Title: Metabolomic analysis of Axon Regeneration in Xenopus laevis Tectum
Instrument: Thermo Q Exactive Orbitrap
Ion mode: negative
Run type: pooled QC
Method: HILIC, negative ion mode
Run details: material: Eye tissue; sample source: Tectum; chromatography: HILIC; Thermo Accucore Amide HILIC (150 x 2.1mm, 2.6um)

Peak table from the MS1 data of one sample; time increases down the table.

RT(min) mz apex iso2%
4.44 138.0116 1.1e5 -
4.44 128.0173 1.1e5 -
4.44 87.7209 1.1e5 -
4.44 91.4910 8.1e4 -
4.44 195.0505 7.8e4 -
4.44 125.8993 7.0e4 -
4.44 180.0521 6.4e4 -
4.46 176.0422 2.0e5 -
4.46 71.0126 1.5e5 -
4.46 240.1089 7.5e4 -
4.46 382.1639 7.2e4 -
4.48 191.9307 1.1e5 -
4.48 138.0187 9.4e4 -
4.48 191.9233 6.6e4 -
4.48 293.1764 5.0e4 -
4.50 113.0234 8.6e4 -
4.51 91.0522 2.0e5 -
4.51 90.9328 1.2e5 -
4.51 311.9752 9.0e4 -
4.51 162.0860 8.9e4 -
4.51 73.9693 5.2e4 -
4.53 90.9633 9.2e4 -
4.53 203.9468 8.6e4 -
4.55 178.9768 2.2e5 -
4.55 789.4656 1.6e5 -
4.55 72.9919 8.0e4 -
4.57 156.0559 2.0e5 -
4.57 381.1606 1.8e5 -
4.57 179.8398 1.5e5 -
4.57 113.9879 1.4e5 -
4.57 145.9408 1.3e5 -
4.57 166.0615 7.9e4 -
4.57 137.0235 6.1e4 -
4.57 131.0704 5.3e4 -
4.58 176.8363 8.9e4 -
4.60 91.4907 1.2e5 -
4.60 256.8224 8.5e4 -
4.62 119.0340 1.2e5 -
4.63 121.0132 2.1e5 -
4.63 99.0076 1.6e5 -
4.63 126.0299 1.2e5 -
4.65 172.0916 2.1e5 -
4.65 140.9852 2.0e5 -
4.65 87.7179 1.2e5 -
4.65 162.8398 1.2e5 -
4.65 789.4254 1.0e5 -
4.65 87.7197 9.5e4 -
4.65 143.0341 9.4e4 -
4.65 222.0801 7.5e4 -
4.67 115.0390 1.3e5 -
4.67 138.9795 5.1e4 -
4.69 203.9468 6.1e4 -
4.72 789.4498 1.1e5 -
4.72 789.4823 9.0e4 -
4.72 158.0815 7.7e4 -
4.72 87.7205 7.4e4 -
4.74 90.5179 1.1e5 -
4.74 94.9894 9.1e4 -
4.74 91.0416 8.6e4 -
4.74 256.8221 5.7e4 -
4.74 134.0716 5.7e4 -
4.76 249.9420 1.1e5 -
4.76 179.9022 9.3e4 -
4.76 164.9266 6.9e4 -
4.76 176.8364 6.8e4 -
4.76 131.0704 6.7e4 -
4.76 441.5588 5.2e4 -
4.77 189.8576 9.7e4 -
4.79 635.9309 6.8e4 -
4.79 125.8990 6.1e4 -
4.81 116.9275 1.4e5 -
4.81 98.0236 1.3e5 -
4.81 87.7218 8.9e4 -
4.81 159.0656 7.0e4 -
4.81 87.7234 6.5e4 -
4.81 126.0299 5.8e4 -
4.81 635.9043 4.9e4 -
4.83 297.9593 8.9e4 -
4.83 191.9310 6.6e4 -
4.83 194.1007 4.9e4 -
4.84 129.0183 7.1e4 -
4.84 107.0225 7.0e4 -
4.86 162.8399 1.7e5 -
4.86 993.7817 6.3e4 -
4.88 991.8939 4.3e4 -
4.90 191.9307 6.7e4 -
4.91 128.9320 6.7e4 -
4.93 146.0451 4.8e4 -
4.93 90.9246 4.4e4 -
4.95 90.9099 7.7e4 -
4.95 134.0716 3.0e4 -
4.97 232.1092 2.2e5 -
4.97 499.7238 2.0e5 -
4.97 443.6788 2.0e5 -
4.97 138.8592 1.9e5 -
4.97 265.8512 1.6e5 -
4.97 179.8415 1.6e5 -
4.97 501.7209 1.6e5 -
4.97 437.6879 1.6e5 -
4.97 469.7129 1.5e5 -
